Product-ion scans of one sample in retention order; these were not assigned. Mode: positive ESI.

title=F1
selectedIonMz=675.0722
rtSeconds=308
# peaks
[84.077]=0.155
[86.092]=1.000
[107.080]=0.056
[129.099]=0.605
[141.101]=0.095
[143.115]=0.072
[171.112]=0.103
[186.122]=0.297
[201.121]=0.189
[202.083]=0.069
[204.132]=0.074
[212.098]=0.096
[228.132]=0.266
[229.120]=0.291
[239.173]=0.072
[242.187]=0.111
[246.181]=0.085
[269.127]=0.078
[283.176]=0.055
[285.156]=0.060
[299.204]=0.096
[303.202]=0.213
[313.225]=0.088
[341.214]=0.091
[342.204]=0.293
[343.204]=0.096
[352.160]=0.067
[398.235]=0.072
[409.202]=0.055
[416.291]=0.102
[426.310]=0.065
[455.288]=0.074
[511.325]=0.059
[643.422]=0.139
[644.421]=0.083
[656.337]=0.076

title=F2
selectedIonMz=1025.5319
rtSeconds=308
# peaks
[86.092]=0.242
[169.132]=0.774
[170.134]=0.147
[183.149]=0.081
[184.154]=0.064
[197.128]=0.163
[211.144]=0.241
[247.132]=0.060
[317.127]=0.053
[344.180]=1.000
[345.186]=0.153
[346.185]=0.058
[373.150]=0.392
[374.151]=0.125
[458.239]=0.514
[459.246]=0.159
[486.234]=0.809
[487.239]=0.212
[540.303]=0.296
[541.295]=0.055
[583.291]=0.064
[584.283]=0.095
[654.368]=0.057
[682.358]=0.138

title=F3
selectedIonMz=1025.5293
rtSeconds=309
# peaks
[70.060]=0.040
[86.091]=0.092
[169.132]=0.788
[170.136]=0.066
[183.149]=0.214
[197.128]=0.107
[211.099]=0.037
[211.142]=0.202
[212.148]=0.089
[247.127]=0.111
[316.131]=0.125
[317.140]=0.066
[344.132]=0.040
[344.182]=1.000
[345.186]=0.157
[346.180]=0.064
[373.151]=0.439
[374.153]=0.138
[407.268]=0.044
[458.241]=0.488
[459.250]=0.192
[486.235]=0.678
[487.238]=0.189
[540.303]=0.302
[541.303]=0.073
[583.290]=0.091
[654.354]=0.064
[682.355]=0.171
[683.350]=0.041

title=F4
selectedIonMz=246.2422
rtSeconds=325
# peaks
[88.071]=0.038
[106.080]=0.079
[109.062]=0.038
[123.078]=0.048
[228.231]=0.122
[229.239]=0.042
[246.242]=1.000

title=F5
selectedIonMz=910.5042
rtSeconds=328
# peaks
[70.059]=0.086
[86.091]=0.146
[169.132]=0.769
[170.135]=0.127
[197.126]=0.083
[229.153]=1.000
[230.155]=0.110
[259.106]=0.064
[288.133]=0.030
[316.131]=0.196
[317.133]=0.035
[345.157]=0.114
[373.152]=0.563
[374.156]=0.136
[375.155]=0.036
[425.275]=0.105
[426.280]=0.050
[458.240]=0.527
[459.245]=0.144
[486.236]=0.469
[487.241]=0.116
[583.290]=0.090
[584.288]=0.052
[682.348]=0.040

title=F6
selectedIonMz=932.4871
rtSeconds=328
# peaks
[86.089]=0.043
[459.251]=0.036
[676.340]=0.045
[819.400]=0.085
[820.404]=0.034
[932.490]=1.000

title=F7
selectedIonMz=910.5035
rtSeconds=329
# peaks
[70.060]=0.126
[86.091]=0.186
[129.100]=0.034
[169.132]=0.664
[170.137]=0.082
[197.126]=0.078
[229.154]=1.000
[230.160]=0.129
[259.107]=0.050
[288.132]=0.032
[316.130]=0.172
[317.132]=0.044
[345.155]=0.078
[373.153]=0.528
[374.152]=0.156
[425.280]=0.166
[458.242]=0.411
[459.245]=0.131
[486.235]=0.699
[487.239]=0.182
[583.285]=0.136
[654.360]=0.048
[655.350]=0.043
[682.361]=0.062

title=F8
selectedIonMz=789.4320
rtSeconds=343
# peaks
[70.060]=0.148
[86.092]=0.138
[169.130]=0.158
[183.148]=0.109
[197.126]=0.053
[211.143]=0.074
[229.154]=1.000
[230.158]=0.101
[231.115]=0.045
[259.110]=0.086
[288.136]=0.086
[316.132]=0.282
[317.140]=0.046
[326.174]=0.207
[327.131]=0.069
[327.173]=0.049
[343.196]=0.056
[345.158]=0.093
[373.151]=0.347
[374.158]=0.096
[407.267]=0.040
[440.219]=0.050
[454.229]=0.104
[455.235]=0.042
[458.234]=0.140
[486.237]=0.133
[487.235]=0.050
[520.244]=0.040
[537.273]=0.179
[538.281]=0.071
[555.289]=0.098
[650.343]=0.092
[651.368]=0.036
[668.363]=0.123
[670.372]=0.068
[682.355]=0.039

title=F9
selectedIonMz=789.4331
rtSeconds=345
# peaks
[70.059]=0.157
[86.092]=0.212
[169.133]=0.242
[183.148]=0.107
[197.128]=0.067
[211.142]=0.117
[229.154]=1.000
[230.158]=0.151
[231.112]=0.074
[259.108]=0.173
[288.133]=0.081
[316.130]=0.298
[317.133]=0.043
[326.171]=0.211
[327.130]=0.076
[327.172]=0.046
[328.129]=0.042
[343.198]=0.080
[345.154]=0.115
[373.152]=0.355
[374.155]=0.087
[426.230]=0.078
[454.231]=0.155
[458.240]=0.199
[459.243]=0.042
[486.236]=0.208
[487.238]=0.059
[522.291]=0.048
[537.268]=0.225
[538.269]=0.099
[555.278]=0.114
[640.379]=0.050
[650.348]=0.079
[651.351]=0.044
[668.364]=0.061
[751.397]=0.042

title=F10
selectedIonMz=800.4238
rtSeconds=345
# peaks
[70.059]=0.087
[86.090]=0.155
[137.054]=0.048
[169.131]=0.177
[181.085]=0.041
[183.151]=0.101
[211.144]=0.053
[229.155]=1.000
[230.155]=0.084
[231.107]=0.063
[259.111]=0.048
[260.106]=0.038
[263.134]=0.038
[288.130]=0.070
[316.129]=0.166
[326.172]=0.088
[345.156]=0.066
[346.166]=0.044
[373.152]=0.264
[374.149]=0.040
[454.230]=0.063
[458.246]=0.122
[459.239]=0.072
[480.225]=0.105
[486.237]=0.093
[537.268]=0.091
[583.280]=0.048
[593.323]=0.049
[668.362]=0.058
[676.340]=0.089
[704.330]=0.076

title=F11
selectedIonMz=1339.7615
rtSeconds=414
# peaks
[200.136]=0.033
[229.154]=1.000
[230.156]=0.111
[284.194]=0.033
[342.242]=0.113
[357.179]=0.162
[470.259]=0.080
[471.266]=0.056
[481.270]=0.054
[527.293]=0.070
[585.322]=0.077
[600.338]=0.039
[623.346]=0.054
[640.361]=0.093
[681.398]=0.033
[698.408]=0.104
[714.384]=0.035
[785.418]=0.057
[868.513]=0.063
[898.500]=0.088
[980.575]=0.034
[1225.205]=0.049
[1225.683]=0.066
[1226.194]=0.075

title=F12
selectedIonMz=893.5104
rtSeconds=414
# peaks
[70.062]=0.070
[86.092]=0.432
[143.114]=0.117
[171.110]=0.121
[202.082]=0.048
[228.137]=0.059
[229.153]=1.000
[230.153]=0.123
[239.178]=0.050
[243.140]=0.052
[259.106]=0.051
[284.195]=0.156
[285.157]=0.084
[299.169]=0.046
[315.166]=0.137
[329.166]=0.048
[341.215]=0.051
[342.246]=0.047
[344.194]=0.048
[353.221]=0.052
[357.177]=0.190
[368.192]=0.086
[398.241]=0.062
[401.221]=0.052
[470.266]=0.106
[481.286]=0.058
[485.267]=0.085
[538.257]=0.067
[570.368]=0.055
[578.800]=0.054
[583.343]=0.048
[598.358]=0.059
[691.891]=0.050
[753.454]=0.047
[768.404]=0.059
[880.482]=0.055

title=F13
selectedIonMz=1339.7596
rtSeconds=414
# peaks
[86.088]=0.044
[229.155]=1.000
[230.157]=0.097
[342.239]=0.080
[357.178]=0.120
[442.276]=0.040
[456.289]=0.069
[470.261]=0.129
[471.267]=0.053
[481.268]=0.052
[527.280]=0.058
[585.321]=0.084
[600.342]=0.052
[640.343]=0.076
[640.375]=0.131
[641.368]=0.080
[698.409]=0.094
[785.414]=0.045
[849.468]=0.040
[868.519]=0.045
[869.513]=0.057
[881.477]=0.049
[898.515]=0.047
[899.490]=0.044
[954.544]=0.042
[980.583]=0.038
[985.559]=0.040
[991.054]=0.040
[1067.612]=0.058
[1068.597]=0.047
[1225.213]=0.050
[1225.670]=0.039
[1226.172]=0.061

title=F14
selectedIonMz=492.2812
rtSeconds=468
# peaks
[86.089]=0.063
[104.104]=0.393
[124.996]=0.104
[125.055]=0.044
[137.060]=0.042
[184.072]=1.000
[313.274]=0.074
[478.329]=0.044

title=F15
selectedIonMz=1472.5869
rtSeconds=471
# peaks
[214.119]=0.116
[215.117]=0.040
[282.180]=0.055
[283.139]=0.058
[328.160]=0.168
[329.157]=0.057
[396.227]=0.119
[397.228]=0.049
[428.247]=0.051
[496.252]=0.159
[497.248]=0.056
[581.339]=0.083
[582.331]=0.053
[592.304]=0.069
[593.311]=0.049
[609.338]=1.000
[610.336]=0.273
[611.339]=0.063
[770.941]=0.067
[819.485]=0.040
[835.481]=0.040
[906.498]=0.121

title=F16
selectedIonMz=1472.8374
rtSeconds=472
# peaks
[186.121]=0.037
[214.120]=0.089
[283.140]=0.033
[328.163]=0.201
[329.155]=0.031
[396.222]=0.096
[404.255]=0.038
[425.212]=0.030
[468.268]=0.040
[495.292]=0.034
[496.251]=0.253
[497.250]=0.053
[505.278]=0.033
[581.345]=0.084
[582.345]=0.036
[592.302]=0.110
[593.313]=0.085
[598.359]=0.046
[609.337]=1.000
[610.334]=0.422
[611.343]=0.115
[770.941]=0.070
[771.436]=0.100
[799.442]=0.031
[819.482]=0.078
[820.467]=0.038
[834.998]=0.034
[906.508]=0.052
[907.529]=0.042
[1130.614]=0.032
[1167.201]=0.031
[1274.714]=0.034

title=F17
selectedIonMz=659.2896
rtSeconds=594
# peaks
[121.060]=0.046
[123.040]=0.116
[163.070]=0.066
[167.068]=0.046
[211.098]=0.046
[237.111]=0.062
[239.090]=0.044
[307.145]=0.047
[320.228]=0.049
[329.160]=0.050
[389.233]=0.047
[659.289]=1.000

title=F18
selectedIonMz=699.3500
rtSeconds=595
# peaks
[123.039]=0.056
[137.053]=0.049
[183.062]=0.032
[184.073]=0.135
[309.131]=0.034
[337.020]=0.080
[393.088]=0.095
[469.122]=0.034
[525.194]=0.065
[581.246]=0.330
[582.249]=0.174
[637.306]=0.080
[638.312]=0.073
[659.288]=1.000
[660.290]=0.385
[661.290]=0.076

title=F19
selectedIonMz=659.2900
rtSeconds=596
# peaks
[97.059]=0.045
[123.039]=0.110
[123.079]=0.032
[137.056]=0.027
[165.049]=0.038
[181.044]=0.029
[181.083]=0.059
[183.065]=0.039
[195.098]=0.029
[209.078]=0.092
[253.093]=0.028
[313.156]=0.039
[328.153]=0.029
[345.149]=0.030
[351.187]=0.028
[353.173]=0.030
[659.287]=1.000

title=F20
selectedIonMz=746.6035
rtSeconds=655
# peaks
[95.081]=0.046
[123.039]=0.146
[124.043]=0.030
[137.055]=0.107
[165.090]=0.033
[181.080]=0.051
[184.072]=1.000
[185.076]=0.100
[193.082]=0.044
[195.100]=0.042
[197.077]=0.081
[209.079]=0.072
[237.110]=0.056
[251.125]=0.032
[253.106]=0.038
[253.138]=0.038
[255.123]=0.102
[263.121]=0.034
[281.139]=0.037
[295.153]=0.038
[311.141]=0.049
[313.161]=0.047
[341.159]=0.040
[361.272]=0.037
[367.166]=0.034
[369.189]=0.034
[383.174]=0.041
[385.187]=0.038
[475.414]=0.032
[605.549]=0.069

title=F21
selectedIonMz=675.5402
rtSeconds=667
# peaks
[104.102]=0.080
[123.039]=0.148
[137.054]=0.079
[165.048]=0.055
[177.088]=0.062
[179.066]=0.054
[181.081]=0.134
[183.060]=0.073
[184.072]=1.000
[193.081]=0.112
[195.096]=0.069
[209.078]=0.133
[221.115]=0.064
[223.097]=0.111
[236.135]=0.055
[237.113]=0.100
[239.088]=0.075
[239.123]=0.089
[245.080]=0.062
[253.105]=0.055
[255.119]=0.075
[267.119]=0.073
[279.120]=0.144
[279.154]=0.059
[309.169]=0.065
[313.163]=0.065
[329.158]=0.060
[357.164]=0.066
[434.385]=0.056
[673.491]=0.156

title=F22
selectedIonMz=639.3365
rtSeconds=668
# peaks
[123.040]=0.216
[147.114]=0.058
[161.133]=0.058
[181.082]=0.081
[193.085]=0.102
[195.097]=0.082
[209.078]=0.072
[213.166]=0.067
[215.143]=0.200
[223.051]=0.649
[241.061]=0.067
[253.107]=0.063
[255.120]=0.076
[267.122]=0.093
[271.206]=0.297
[279.115]=0.571
[280.119]=0.111
[295.146]=0.058
[297.131]=0.075
[321.033]=0.084
[321.160]=0.059
[325.163]=0.077
[335.180]=0.387
[336.181]=0.062
[365.203]=0.077
[375.178]=0.088
[377.091]=0.086
[397.057]=0.147
[453.122]=0.316
[454.125]=0.097
[509.185]=1.000
[510.195]=0.277
[565.251]=0.352
[566.252]=0.141
[621.311]=0.271
[622.315]=0.171

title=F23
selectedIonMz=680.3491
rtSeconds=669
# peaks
[123.038]=0.075
[137.055]=0.045
[209.078]=0.041
[215.142]=0.037
[223.050]=0.088
[255.123]=0.041
[271.206]=0.077
[279.117]=0.123
[335.180]=0.061
[453.122]=0.065
[509.186]=0.225
[510.196]=0.075
[565.247]=0.086
[621.308]=0.079
[622.312]=0.038
[643.292]=1.000
[644.299]=0.170

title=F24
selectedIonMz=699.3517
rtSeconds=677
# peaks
[86.091]=0.053
[121.058]=0.097
[123.038]=0.257
[125.015]=0.048
[137.054]=0.176
[163.071]=0.048
[165.055]=0.048
[179.067]=0.068
[179.103]=0.055
[181.084]=0.091
[184.071]=1.000
[193.083]=0.057
[197.079]=0.090
[207.103]=0.051
[209.078]=0.101
[211.094]=0.059
[223.092]=0.047
[235.096]=0.047
[237.115]=0.052
[251.127]=0.054
[253.102]=0.057
[253.142]=0.048
[255.122]=0.114
[265.140]=0.050
[267.124]=0.063
[295.153]=0.048
[313.163]=0.069
[321.129]=0.047
[323.146]=0.056
[339.284]=0.075
[341.164]=0.053
[343.172]=0.057
[351.204]=0.049
[385.199]=0.052
[387.194]=0.049
[395.206]=0.069

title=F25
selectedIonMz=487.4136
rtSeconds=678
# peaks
[97.059]=0.054
[121.095]=0.073
[123.037]=0.040
[197.079]=0.094
[209.073]=0.051
[223.094]=0.072
[485.397]=0.129
[487.414]=1.000

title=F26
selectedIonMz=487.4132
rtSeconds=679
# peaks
[121.057]=0.039
[123.039]=0.039
[124.042]=0.027
[137.053]=0.033
[179.063]=0.025
[181.083]=0.056
[183.063]=0.032
[195.102]=0.046
[197.077]=0.051
[207.101]=0.026
[209.078]=0.049
[223.092]=0.032
[237.143]=0.025
[239.128]=0.025
[255.123]=0.027
[267.118]=0.047
[293.173]=0.029
[431.295]=0.030
[485.276]=0.028
[485.388]=0.057
[487.415]=1.000

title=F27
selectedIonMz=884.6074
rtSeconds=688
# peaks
[107.082]=0.034
[123.040]=0.148
[137.056]=0.159
[153.050]=0.037
[181.082]=0.061
[183.065]=0.035
[184.071]=0.084
[197.077]=0.037
[221.110]=0.037
[237.110]=0.046
[249.108]=0.044
[251.126]=0.034
[253.105]=0.053
[255.120]=0.067
[267.119]=0.039
[269.139]=0.036
[307.160]=0.051
[311.139]=0.041
[319.152]=0.042
[365.193]=0.032
[387.204]=0.042
[393.189]=0.047
[401.217]=0.038
[447.227]=0.041
[451.199]=0.040
[485.269]=0.044
[497.270]=0.040
[884.610]=1.000

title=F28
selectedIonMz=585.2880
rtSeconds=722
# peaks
[123.040]=1.000
[123.077]=0.145
[137.053]=0.571
[179.068]=0.188
[181.082]=0.474
[183.060]=0.220
[193.078]=0.250
[195.094]=0.193
[197.077]=0.236
[209.077]=0.345
[211.098]=0.155
[225.070]=0.169
[237.113]=0.353
[239.088]=0.226
[239.125]=0.161
[251.089]=0.145
[251.126]=0.214
[253.112]=0.182
[253.142]=0.246
[255.121]=0.292
[267.122]=0.395
[269.139]=0.226
[271.153]=0.182
[279.118]=0.179
[281.134]=0.214
[283.119]=0.157
[293.170]=0.169
[295.152]=0.220
[309.134]=0.238
[311.143]=0.339
[313.163]=0.403
[323.143]=0.188
[325.163]=0.296
[327.145]=0.157
[329.157]=0.522
[341.153]=0.175

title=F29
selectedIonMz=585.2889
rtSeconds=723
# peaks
[121.059]=0.270
[123.039]=1.000
[137.054]=0.626
[177.083]=0.176
[179.104]=0.232
[181.084]=0.601
[193.085]=0.277
[207.100]=0.186
[209.075]=0.338
[221.118]=0.415
[223.096]=0.226
[237.109]=0.394
[237.143]=0.219
[251.124]=0.326
[255.119]=0.438
[263.127]=0.160
[265.106]=0.173
[267.120]=0.272
[271.118]=0.186
[279.118]=0.160
[281.095]=0.196
[283.116]=0.244
[291.121]=0.171
[293.145]=0.239
[295.119]=0.405
[295.149]=0.214
[297.175]=0.226
[309.171]=0.221
[311.148]=0.178
[313.163]=0.272
[323.147]=0.285
[325.165]=0.272
[329.151]=0.349
[337.162]=0.201
[341.158]=0.191
[583.275]=0.249

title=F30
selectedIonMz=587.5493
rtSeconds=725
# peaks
[97.058]=0.066
[121.059]=0.072
[123.037]=0.295
[123.077]=0.061
[136.045]=0.063
[137.054]=0.172
[139.072]=0.066
[165.082]=0.070
[179.067]=0.185
[181.081]=0.228
[193.083]=0.089
[195.094]=0.079
[196.071]=0.090
[197.072]=0.067
[207.100]=0.074
[209.078]=0.092
[221.112]=0.091
[223.093]=0.104
[237.108]=0.072
[251.089]=0.111
[255.121]=0.163
[267.122]=0.113
[279.127]=0.066
[281.134]=0.073
[283.114]=0.085
[291.124]=0.064
[293.136]=0.088
[295.113]=0.088
[295.153]=0.067
[313.160]=0.104
[325.163]=0.072
[329.157]=0.136
[341.160]=0.149
[377.226]=0.061
[585.485]=0.183
[587.552]=1.000

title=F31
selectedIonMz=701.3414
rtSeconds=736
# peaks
[123.039]=1.000
[137.053]=0.704
[138.061]=0.223
[177.087]=0.236
[181.082]=0.391
[184.070]=0.318
[193.081]=0.290
[195.097]=0.272
[197.077]=0.303
[209.075]=0.349
[211.093]=0.241
[221.112]=0.329
[223.093]=0.412
[224.100]=0.243
[235.128]=0.225
[237.110]=0.539
[251.124]=0.311
[255.123]=0.469
[267.128]=0.205
[271.112]=0.210
[279.124]=0.280
[279.155]=0.277
[311.146]=0.376
[313.163]=0.287
[325.160]=0.456
[327.148]=0.223
[329.163]=0.256
[341.159]=0.264
[351.172]=0.254
[383.197]=0.202
[385.186]=0.267
[387.201]=0.342
[403.194]=0.220
[443.233]=0.210
[697.646]=0.243
[699.563]=0.642

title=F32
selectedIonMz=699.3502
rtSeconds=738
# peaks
[121.057]=0.389
[123.039]=1.000
[137.056]=0.379
[179.063]=0.410
[179.098]=0.300
[181.081]=0.382
[183.062]=0.334
[184.076]=0.297
[193.083]=0.590
[197.077]=0.464
[209.079]=0.440
[223.094]=0.369
[235.129]=0.485
[237.106]=0.508
[251.122]=0.566
[253.138]=0.399
[255.118]=0.693
[267.120]=0.901
[293.172]=0.440
[295.154]=0.352
[309.176]=0.300
[311.149]=0.549
[313.162]=0.300
[319.115]=0.290
[323.151]=0.454
[325.164]=0.495
[329.162]=0.365
[335.222]=0.307
[341.159]=0.512
[369.189]=0.300
[381.187]=0.693
[385.187]=0.625
[395.195]=0.331
[397.185]=0.365
[697.572]=0.468
[697.613]=0.454

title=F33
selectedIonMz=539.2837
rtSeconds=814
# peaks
[123.038]=0.115
[179.065]=0.030
[181.081]=0.048
[195.096]=0.040
[209.078]=0.045
[221.118]=0.034
[237.108]=0.032
[251.126]=0.031
[281.295]=0.116
[282.281]=1.000
[283.284]=0.209
[293.137]=0.044
[293.175]=0.034
[295.119]=0.035
[295.151]=0.045
[299.308]=0.105

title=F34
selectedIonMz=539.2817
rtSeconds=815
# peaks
[123.038]=0.107
[181.081]=0.052
[193.079]=0.033
[195.098]=0.036
[209.078]=0.034
[237.107]=0.039
[279.120]=0.036
[281.294]=0.132
[282.280]=1.000
[283.283]=0.163
[295.152]=0.037
[299.306]=0.154
[351.184]=0.031

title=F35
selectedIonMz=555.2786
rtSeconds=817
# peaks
[121.059]=0.219
[123.040]=1.000
[137.054]=0.242
[163.070]=0.145
[165.052]=0.142
[179.065]=0.141
[179.105]=0.216
[181.082]=0.374
[183.060]=0.168
[193.081]=0.301
[195.098]=0.355
[197.079]=0.214
[209.076]=0.196
[221.115]=0.230
[223.092]=0.232
[235.130]=0.193
[237.109]=0.428
[239.088]=0.165
[239.127]=0.201
[251.123]=0.177
[253.102]=0.184
[255.123]=0.273
[265.103]=0.130
[279.129]=0.219
[281.103]=0.115
[281.132]=0.122
[291.171]=0.111
[295.120]=0.142
[295.152]=0.232
[297.130]=0.107
[309.164]=0.253
[311.147]=0.241
[313.163]=0.272
[329.158]=0.116
[393.188]=0.112
[553.267]=0.136

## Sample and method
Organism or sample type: Homo sapiens
Instrument: maXis
Study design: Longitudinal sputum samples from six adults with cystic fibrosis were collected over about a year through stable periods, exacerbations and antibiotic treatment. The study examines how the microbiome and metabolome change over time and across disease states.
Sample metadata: material: sputum; method: Bruker maXis Impact II, C18 reversed-phase LC-MS/MS; clinical group: cystic fibrosis; extract: ethyl acetate and methanol
Study: Longitudinal CF Sputum Samples
